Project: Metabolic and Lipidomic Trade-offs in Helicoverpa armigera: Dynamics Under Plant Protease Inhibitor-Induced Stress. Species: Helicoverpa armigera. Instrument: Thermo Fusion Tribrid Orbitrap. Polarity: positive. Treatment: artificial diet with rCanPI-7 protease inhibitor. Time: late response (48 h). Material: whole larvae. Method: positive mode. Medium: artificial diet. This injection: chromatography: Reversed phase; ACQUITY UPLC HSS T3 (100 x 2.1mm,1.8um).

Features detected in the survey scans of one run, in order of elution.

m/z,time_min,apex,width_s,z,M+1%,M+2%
659.509,8.94,1.8e5,18,1,38,-
799.477,8.94,1.3e5,13,1,51,-
935.451,8.94,5.5e4,11,-,-,-
419.325,8.94,5.1e4,11,-,-,-
426.428,8.94,4.9e4,15,-,-,-
398.342,8.97,4.9e5,17,1,30,-
731.489,8.97,3.2e5,13,1,41,10
786.523,8.97,2.0e5,9,1,51,-
867.464,8.97,7.9e4,15,-,-,-
571.490,8.97,5.4e4,26,-,-,-
936.613,9.00,1.2e5,11,1,66,-
429.333,9.00,1.2e5,11,1,31,-
941.569,9.00,8.7e4,11,1,42,-
745.581,9.00,6.8e4,22,-,-,-
778.554,9.00,6.2e4,9,-,-,-
393.334,9.00,4.6e4,13,-,-,-
586.500,9.03,8.1e5,22,1,37,9
752.518,9.03,3.9e5,19,1,46,12
689.518,9.03,2.8e5,15,1,45,-
716.563,9.03,2.6e5,15,1,46,-
760.487,9.03,1.8e5,13,1,56,-
684.537,9.03,1.6e5,19,1,43,-
597.505,9.03,1.5e5,24,-,-,-
760.543,9.03,1.1e5,35,-,-,-
665.543,9.03,1.0e5,22,1,35,-
689.492,9.03,1.0e5,22,-,-,-
365.302,9.03,7.0e4,13,-,-,-
760.587,9.03,6.3e4,13,-,-,-
802.533,9.07,7.7e5,17,1,50,14
500.464,9.07,1.0e5,24,1,29,-
533.429,9.07,7.1e4,17,-,-,-
707.440,9.07,5.8e4,37,-,-,-
420.402,9.07,5.3e4,24,-,-,-
747.598,9.07,4.7e4,11,1,61,-
498.485,9.10,8.1e5,19,1,33,7
820.601,9.10,2.0e5,15,1,51,-
493.437,9.10,1.2e5,11,1,33,-
475.427,9.10,1.0e5,13,-,-,-
721.518,9.10,7.2e4,19,1,36,-
528.474,9.10,7.2e4,11,-,-,-
569.474,9.10,5.2e4,11,-,-,-
505.422,9.10,4.9e4,9,-,-,-
744.535,9.13,1.6e5,19,1,52,-
507.437,9.13,1.1e5,30,-,-,-
536.427,9.13,7.6e4,15,-,-,-
488.391,9.13,6.3e4,19,-,-,-
582.469,9.13,5.4e4,19,-,-,-
547.516,9.13,5.2e4,11,-,-,-
505.286,9.16,1.2e5,11,-,-,-
777.544,9.16,6.9e4,37,-,-,-
824.574,9.16,6.8e4,45,1,69,-
742.578,9.19,6.3e5,13,1,50,16
747.533,9.19,2.1e5,13,1,49,-
649.511,9.19,1.4e5,24,1,42,-
758.468,9.19,1.2e5,15,1,50,-
547.430,9.19,8.9e4,45,-,-,-
610.464,9.19,8.5e4,13,-,-,-
354.370,9.19,8.4e4,21,-,-,-
780.450,9.19,7.7e4,11,-,-,-
525.448,9.19,7.3e4,20,-,-,-
599.425,9.19,6.0e4,13,-,-,-
788.575,9.19,5.6e4,24,-,-,-
725.552,9.19,5.1e4,19,-,-,-
640.457,9.19,4.5e4,17,-,-,-
617.471,9.22,8.4e5,35,1,45,-
442.401,9.22,3.8e5,13,1,29,-
591.456,9.22,3.7e5,30,1,44,-
407.385,9.22,3.0e5,15,1,28,-
637.511,9.22,2.3e5,32,1,41,-
595.489,9.22,1.4e5,15,1,33,-
640.511,9.22,1.1e5,45,1,39,-
343.297,9.22,9.9e4,11,-,-,-
595.408,9.22,9.5e4,13,-,-,-
792.571,9.22,9.2e4,22,1,49,-
429.367,9.22,8.9e4,17,-,-,-
424.412,9.22,6.7e4,15,-,-,-
991.766,9.22,6.6e4,9,-,-,-
786.560,9.22,5.7e4,37,-,-,-
667.411,9.22,5.6e4,9,-,-,-
963.683,9.22,5.0e4,24,-,-,-
367.333,9.22,4.9e4,7,-,-,-
352.895,9.22,4.8e4,43,-,-,-
639.527,9.22,4.6e4,22,-,-,-
598.536,9.22,4.5e4,19,-,-,-
529.433,9.25,5.7e5,15,1,34,-
645.466,9.25,1.5e5,32,1,39,-
516.437,9.25,1.2e5,15,-,-,-
339.302,9.25,9.6e4,11,-,-,-
770.529,9.25,8.9e4,19,1,46,-
571.468,9.25,8.7e4,30,-,-,-
271.240,9.25,8.5e4,9,-,-,-
325.287,9.25,7.9e4,9,-,-,-
257.225,9.25,7.8e4,11,-,-,-
868.502,9.25,7.1e4,13,-,-,-
283.240,9.25,6.0e4,11,-,-,-
351.302,9.25,5.6e4,7,-,-,-
556.856,9.25,5.1e4,93,-,-,-
600.552,9.25,4.8e4,9,-,-,-
575.364,9.25,4.7e4,7,-,-,-
702.502,9.28,5.9e5,19,1,42,11
758.528,9.28,5.7e5,21,1,45,-
540.423,9.28,3.5e5,13,1,39,-
601.440,9.28,9.4e4,38,1,48,-
417.333,9.28,5.3e4,15,-,-,-
778.576,9.28,5.3e4,11,-,-,-
702.859,9.28,4.5e4,46,-,-,-
671.481,9.31,7.3e5,15,1,46,-
666.526,9.31,5.4e5,15,1,42,-
850.538,9.31,3.7e5,17,1,34,16
606.505,9.31,3.6e5,32,1,34,-
800.516,9.31,3.6e5,17,1,49,-
615.364,9.31,2.9e5,24,1,47,-
732.513,9.31,1.3e5,22,1,53,-
619.476,9.31,1.2e5,17,-,-,-
434.303,9.31,1.2e5,13,-,-,-
429.348,9.31,1.0e5,11,-,-,-
366.370,9.31,7.3e4,11,-,-,-
687.455,9.31,7.1e4,11,-,-,-
777.578,9.31,6.5e4,22,-,-,-
886.465,9.31,6.3e4,13,-,-,-
436.375,9.31,5.7e4,9,-,-,-
877.476,9.31,4.9e4,17,-,-,-
707.490,9.31,4.8e4,17,-,-,-
772.588,9.31,4.6e4,9,-,-,-
649.497,9.34,8.2e5,21,1,48,11
644.542,9.34,3.1e5,13,1,45,-
589.479,9.34,2.6e5,26,1,27,18
430.911,9.34,1.8e5,102,-,-,-
670.464,9.34,1.1e5,11,-,-,-
833.512,9.34,9.4e4,19,-,-,-
855.494,9.34,8.1e4,15,-,-,-
609.505,9.34,8.1e4,21,-,-,-
634.872,9.34,5.5e4,39,-,-,-
488.869,9.34,5.2e4,50,-,-,-
431.349,9.34,4.3e4,21,-,-,-
631.476,9.38,3.1e5,13,1,45,-
691.558,9.38,1.6e5,30,-,-,-
590.474,9.38,1.1e5,24,1,42,-
881.510,9.38,1.0e5,19,1,57,-
760.588,9.38,9.8e4,9,1,51,-
900.554,9.38,6.7e4,17,-,-,-
564.458,9.38,6.6e4,41,-,-,-
780.512,9.38,6.0e4,22,-,-,-
637.346,9.38,4.8e4,15,-,-,-
670.558,9.41,9.7e5,24,1,38,8
368.386,9.41,7.4e5,15,1,24,-
407.287,9.41,6.2e5,25,1,26,-
876.554,9.41,5.1e5,23,1,42,15
642.526,9.41,3.8e5,15,1,43,-
715.534,9.41,1.3e5,22,-,-,-
726.503,9.41,1.2e5,11,-,-,-
697.568,9.41,1.2e5,21,1,43,-
859.528,9.41,1.1e5,19,-,-,-
885.461,9.41,1.0e5,19,-,-,-
566.885,9.41,8.0e4,65,-,-,-
414.428,9.41,7.1e4,15,-,-,-
636.525,9.41,6.7e4,19,-,-,-
482.526,9.41,6.4e4,13,-,-,-
724.485,9.41,5.9e4,11,-,-,-
587.463,9.41,5.3e4,17,-,-,-
578.508,9.41,5.1e4,9,-,-,-
698.589,9.41,4.7e4,21,-,-,-
661.524,9.44,9.6e5,17,1,43,-
647.482,9.44,8.3e5,17,1,40,-
615.495,9.44,5.2e5,15,1,41,10
395.385,9.44,5.1e5,15,1,31,-
417.367,9.44,1.5e5,13,-,-,-
691.487,9.44,1.2e5,22,1,53,-
725.492,9.44,8.4e4,13,-,-,-
595.429,9.44,7.6e4,26,-,-,-
788.611,9.44,6.4e4,28,-,-,-
533.839,9.44,5.7e4,37,-,-,-
538.443,9.44,5.7e4,30,-,-,-
569.380,9.44,4.3e4,17,-,-,-
651.536,9.47,3.0e5,15,1,18,21
379.256,9.47,2.3e5,21,1,25,-
621.443,9.47,1.9e5,25,-,-,-
657.493,9.47,1.5e5,17,-,-,-
763.492,9.47,1.3e5,11,1,32,-
298.244,9.47,6.1e4,26,-,-,-
831.479,9.47,6.1e4,9,-,-,-
339.287,9.47,6.1e4,35,-,-,-
291.193,9.47,4.8e4,76,-,-,-
632.520,9.47,4.5e4,11,-,-,-
489.813,9.47,4.3e4,48,-,-,-
695.505,9.50,6.2e5,15,1,39,-
621.515,9.50,2.4e5,25,1,46,-
692.562,9.50,1.1e5,21,-,-,-
596.484,9.50,6.0e4,19,-,-,-
672.465,9.50,5.5e4,13,-,-,-
599.391,9.50,4.3e4,9,-,-,-
757.416,9.50,4.3e4,7,-,-,-
691.534,9.53,5.0e5,17,1,40,-
709.568,9.53,4.1e5,28,1,43,-
686.471,9.53,3.8e5,15,1,43,-
766.533,9.53,3.5e5,19,1,54,-
627.455,9.53,3.1e5,21,1,42,-
622.500,9.53,2.8e5,34,1,43,-
794.528,9.53,2.7e5,21,1,57,-
622.536,9.53,2.2e5,19,1,41,-
616.417,9.53,1.5e5,13,-,-,-
796.542,9.53,1.3e5,21,-,-,-
695.552,9.53,1.1e5,37,1,44,-
555.350,9.53,7.7e4,45,-,-,-
732.555,9.53,6.1e4,7,-,-,-
419.349,9.53,5.4e4,9,-,-,-
621.372,9.53,5.2e4,9,-,-,-
613.479,9.56,4.2e5,15,-,-,-
614.481,9.56,2.7e5,19,-,-,-
750.499,9.56,2.0e5,23,-,-,-
745.497,9.56,1.7e5,15,1,59,-
614.568,9.56,1.4e5,15,-,-,-
573.484,9.56,1.4e5,21,-,-,-
683.492,9.56,7.8e4,13,-,-,-
640.547,9.56,7.6e4,30,-,-,-
577.441,9.56,6.7e4,26,-,-,-
828.549,9.56,6.3e4,7,-,-,-
601.519,9.56,6.2e4,17,-,-,-
678.562,9.56,5.9e4,13,-,-,-
631.488,9.59,1.2e6,21,1,39,-
782.565,9.59,8.4e5,43,-,-,-
818.585,9.59,6.4e5,13,1,53,-
482.490,9.59,2.9e5,12,1,31,-
669.445,9.59,2.0e5,15,1,33,-
540.458,9.59,1.4e5,28,-,-,-
523.433,9.59,1.4e5,23,-,-,-
767.479,9.59,1.3e5,12,-,-,-
793.494,9.59,1.2e5,17,-,-,-
689.471,9.59,1.2e5,30,-,-,-
438.376,9.59,9.1e4,54,-,-,-
648.516,9.63,9.1e5,15,1,38,-
762.523,9.63,8.6e5,13,1,36,-
788.538,9.63,7.6e5,15,1,48,10
703.534,9.63,7.6e5,17,1,40,-
784.507,9.63,5.6e5,19,1,40,-
405.272,9.63,3.4e5,12,-,-,-
785.584,9.63,2.3e5,43,-,-,-
412.412,9.63,2.1e5,15,-,-,-
707.490,9.63,2.0e5,10,-,-,-
533.453,9.63,2.0e5,32,-,-,-
305.266,9.63,1.7e5,275,-,-,-
512.413,9.63,1.4e5,13,-,-,-
311.256,9.63,1.3e5,62,-,-,-
362.924,9.63,1.3e5,93,-,-,-
574.448,9.63,1.3e5,30,-,-,-
309.240,9.63,1.3e5,37,-,-,-
806.489,9.63,1.2e5,15,-,-,-
489.311,9.63,1.1e5,45,-,-,-
397.365,9.63,9.9e4,10,-,-,-
603.433,9.63,9.4e4,12,-,-,-
644.490,9.63,9.2e4,25,-,-,-
299.256,9.63,9.1e4,17,-,-,-
604.459,9.63,8.9e4,21,-,-,-
622.446,9.63,8.2e4,21,-,-,-
712.487,9.66,1.1e6,22,1,51,12
685.509,9.66,6.2e5,17,1,60,-
1045.975,9.66,3.9e5,8,1,80,-
615.435,9.66,1.5e5,26,-,-,-
284.329,9.66,1.4e5,30,-,-,-
467.298,9.66,1.4e5,26,2,38,-
565.479,9.66,1.2e5,23,-,-,-
577.363,9.66,1.1e5,28,-,-,-
612.464,9.66,1.0e5,21,-,-,-
652.513,9.66,9.7e4,19,-,-,-
684.479,9.66,9.4e4,10,-,-,-
283.261,9.66,9.3e4,15,-,-,-
572.434,9.66,8.5e4,15,-,-,-
261.219,9.66,7.9e4,36,-,-,-
226.950,9.66,7.9e4,64,-,-,-
512.530,9.69,5.9e5,15,1,32,-
512.536,9.69,3.7e5,13,-,-,-
605.471,9.69,3.1e5,34,-,-,-
733.506,9.69,3.0e5,13,-,-,-
657.503,9.72,8.8e5,15,1,46,17
762.502,9.72,8.3e5,11,1,58,-
512.472,9.72,7.9e5,13,-,-,-
699.539,9.72,7.0e5,15,1,41,-
513.480,9.72,6.8e5,13,-,-,-
516.437,9.72,5.6e5,13,1,39,-
512.465,9.72,3.5e5,13,-,-,-
602.404,9.72,2.9e5,17,-,-,-
521.392,9.72,2.0e5,9,-,-,-
533.337,9.72,1.6e5,32,-,-,-
611.461,9.72,1.3e5,38,-,-,-
680.542,9.72,1.3e5,7,-,-,-
664.453,9.72,1.1e5,71,-,-,-
619.430,9.72,1.0e5,7,-,-,-
600.503,9.72,8.6e4,12,-,-,-
589.440,9.72,6.0e4,41,-,-,-
608.484,9.75,4.7e5,15,1,43,-
720.536,9.75,4.5e5,21,1,54,-
613.440,9.75,3.1e5,13,-,-,-
512.542,9.75,2.4e5,9,-,-,-
571.429,9.75,1.7e5,13,-,-,-
549.448,9.75,1.7e5,15,-,-,-
844.502,9.75,1.5e5,7,-,-,-
449.357,9.75,1.1e5,7,-,-,-
768.513,9.75,7.9e4,17,-,-,-
826.531,9.79,9.1e5,13,1,55,-
942.842,9.79,5.4e5,9,1,64,-
573.445,9.79,3.1e5,30,-,-,-
822.557,9.79,2.9e5,13,-,-,-
603.456,9.79,2.7e5,24,-,-,-
738.534,9.79,2.3e5,16,-,-,-
671.461,9.79,1.9e5,28,-,-,-
619.501,9.79,1.9e5,22,-,-,-
731.550,9.79,1.8e5,9,-,-,-
700.514,9.79,1.7e5,15,-,-,-
562.564,9.79,1.5e5,15,-,-,-
825.576,9.79,6.5e4,13,-,-,-
782.465,9.82,9.8e5,9,1,56,-
469.325,9.82,5.4e5,13,1,27,-
677.528,9.82,4.2e5,6,-,-,-
427.375,9.82,4.2e5,15,1,27,-
850.452,9.82,4.0e5,11,-,-,-
475.386,9.82,3.7e5,9,1,32,-
568.490,9.82,3.5e5,35,-,-,-
598.500,9.82,3.4e5,16,-,-,-
619.487,9.82,2.4e5,24,1,56,-
620.521,9.82,2.2e5,24,-,-,-
918.440,9.82,1.8e5,16,-,-,-
751.504,9.82,1.4e5,7,-,-,-
802.590,9.85,1.1e6,16,-,-,-
538.516,9.85,1.1e6,24,1,40,-
566.474,9.85,3.3e5,18,-,-,-
772.545,9.85,3.1e5,15,1,48,-
446.116,9.85,3.0e5,165,-,-,-
742.579,9.85,2.5e5,11,-,-,-
599.500,9.85,2.2e5,28,-,-,-
655.474,9.85,2.1e5,15,-,-,-
642.526,9.85,1.8e5,16,-,-,-
475.375,9.85,1.8e5,13,-,-,-
447.113,9.85,1.7e5,89,-,-,-
570.454,9.85,1.7e5,45,-,-,-
1181.750,9.85,1.6e5,13,-,-,-
538.444,9.85,1.6e5,15,-,-,-
643.529,9.85,1.3e5,9,-,-,-
788.573,9.85,1.2e5,16,-,-,-
874.779,9.85,1.2e5,26,-,-,-
796.543,9.85,1.1e5,13,-,-,-
522.351,9.85,1.1e5,13,-,-,-
781.594,9.88,9.7e5,7,-,-,-
624.516,9.88,8.4e5,37,1,47,-
824.587,9.88,7.2e5,13,1,51,39
295.225,9.88,6.5e5,13,1,32,-
835.527,9.88,5.7e5,15,1,58,-
716.518,9.88,5.5e5,24,1,56,-
784.581,9.88,4.2e5,50,-,-,-
670.558,9.88,4.2e5,13,-,-,-
757.542,9.88,3.6e5,17,-,-,-
804.606,9.88,3.4e5,9,1,47,-
1181.311,9.88,3.3e5,7,-,-,-
1172.281,9.88,3.1e5,7,-,-,-
787.598,9.88,2.8e5,13,-,-,-
672.573,9.88,2.6e5,11,-,-,-
759.569,9.88,2.5e5,37,1,63,-
293.209,9.88,2.3e5,132,-,-,-
476.406,9.88,2.3e5,13,-,-,-
496.506,9.88,2.2e5,16,-,-,-
511.325,9.88,2.2e5,15,-,-,-
746.551,9.88,2.2e5,16,-,-,-
857.509,9.88,2.1e5,11,-,-,-
701.516,9.88,1.6e5,15,-,-,-
1182.271,9.88,1.6e5,9,2,193,-
764.553,9.88,1.6e5,11,-,-,-
923.498,9.88,1.4e5,15,-,-,-
367.333,9.88,1.3e5,9,-,-,-
780.495,9.91,1.1e6,11,1,48,-
791.539,9.91,7.2e5,7,2,89,-
780.604,9.91,6.9e5,9,-,-,-
1193.305,9.91,6.7e5,7,-,-,-
1192.302,9.91,5.0e5,7,-,-,-
750.025,9.91,5.0e5,7,2,120,-
645.492,9.91,3.1e5,15,-,-,-
860.489,9.91,3.1e5,13,1,56,-
669.546,9.91,3.1e5,11,-,-,-
760.543,9.91,3.1e5,9,-,-,-
938.504,9.91,3.1e5,18,-,-,-
765.507,9.91,3.0e5,11,-,-,-
1139.797,9.91,3.0e5,7,2,96,-
678.501,9.91,2.5e5,7,-,-,-
557.452,9.91,1.5e5,13,-,-,-
490.422,9.91,1.1e5,20,-,-,-
281.245,9.91,9.7e4,22,-,-,-
614.532,9.94,4.2e5,20,1,35,-
774.125,9.94,3.5e5,11,-,-,-
787.055,9.94,3.2e5,11,-,-,-
744.594,9.94,1.5e5,15,-,-,-
700.487,9.97,5.5e5,20,-,-,-
426.428,9.97,5.0e5,16,1,35,-
431.383,9.97,2.9e5,15,-,-,-
662.471,9.97,2.3e5,13,-,-,-
512.519,9.97,2.0e5,9,-,-,-
393.406,9.97,1.7e5,15,-,-,-
620.484,9.97,1.5e5,9,-,-,-
549.448,9.97,7.1e4,22,-,-,-
535.468,10.00,1.2e6,28,1,31,-
531.404,10.00,6.2e5,17,1,32,-
776.576,10.00,5.7e5,18,1,39,12
353.230,10.00,8.1e4,24,-,-,-
